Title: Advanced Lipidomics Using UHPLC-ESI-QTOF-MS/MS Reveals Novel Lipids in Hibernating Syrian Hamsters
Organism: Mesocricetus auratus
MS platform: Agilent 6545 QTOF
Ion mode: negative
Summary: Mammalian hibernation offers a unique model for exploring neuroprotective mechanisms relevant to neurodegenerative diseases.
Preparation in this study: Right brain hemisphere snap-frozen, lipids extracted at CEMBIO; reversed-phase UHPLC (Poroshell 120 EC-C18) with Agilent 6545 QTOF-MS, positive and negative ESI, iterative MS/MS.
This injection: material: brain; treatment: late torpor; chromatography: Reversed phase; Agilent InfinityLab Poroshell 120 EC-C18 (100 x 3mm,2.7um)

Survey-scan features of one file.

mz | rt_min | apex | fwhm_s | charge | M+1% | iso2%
343.072 | 0.68 | 1.1e4 | 2 | 1 | 19 | -
174.041 | 0.71 | 4.4e4 | 3 | 1 | 8 | 1
303.083 | 0.71 | 3.1e4 | 4 | 1 | 13 | 3
273.038 | 0.71 | 2.8e4 | 2 | 1 | 11 | -
285.073 | 0.71 | 2.2e4 | 3 | 1 | 12 | -
130.051 | 0.71 | 1.8e4 | 3 | - | - | -
328.033 | 0.71 | 8.4e3 | 2 | - | - | -
314.018 | 0.71 | 4.8e3 | 2 | 1 | 23 | -
128.036 | 0.72 | 3.1e5 | 2 | 1 | 4 | -
122.969 | 0.72 | 1.9e5 | 2 | - | - | -
187.072 | 0.72 | 1.8e5 | 2 | 1 | 7 | -
296.008 | 0.72 | 3.4e4 | 2 | 1 | 10 | -
146.046 | 0.72 | 3.2e4 | 2 | 1 | 8 | -
308.098 | 0.72 | 2.8e4 | 2 | 1 | 14 | 3
167.021 | 0.72 | 1.9e4 | 2 | - | - | -
102.056 | 0.72 | 1.9e4 | 3 | 1 | 4 | -
125.072 | 0.72 | 1.6e4 | 2 | 1 | 8 | 4
134.894 | 0.72 | 1.5e4 | 2 | - | - | -
240.018 | 0.72 | 1.2e4 | 2 | - | - | -
322.114 | 0.72 | 9.5e3 | 2 | - | - | -
173.057 | 0.72 | 9.3e3 | 2 | - | - | -
166.018 | 0.72 | 8.8e3 | 2 | - | - | -
123.969 | 0.72 | 8.8e3 | 2 | - | - | -
143.082 | 0.72 | 8.1e3 | 2 | - | - | -
115.004 | 0.72 | 7.7e3 | 3 | - | - | -
217.083 | 0.72 | 7.2e3 | 2 | - | - | -
105.019 | 0.72 | 7.0e3 | 2 | - | - | -
133.014 | 0.72 | 6.7e3 | 2 | - | - | -
210.007 | 0.72 | 6.5e3 | 2 | - | - | -
112.040 | 0.72 | 6.4e3 | 2 | - | - | -
127.051 | 0.72 | 6.0e3 | 2 | - | - | -
124.966 | 0.72 | 5.6e3 | 2 | - | - | -
136.891 | 0.72 | 5.2e3 | 2 | - | - | -
132.030 | 0.73 | 2.1e4 | 2 | - | - | -
140.035 | 0.73 | 1.8e4 | 2 | - | - | -
218.103 | 0.73 | 1.4e4 | 2 | 1 | 10 | -
165.040 | 0.73 | 8.6e3 | 2 | - | - | -
190.018 | 0.73 | 7.0e3 | 2 | - | - | -
218.013 | 0.73 | 5.3e3 | 3 | - | - | -
191.019 | 0.73 | 4.8e3 | 2 | - | - | -
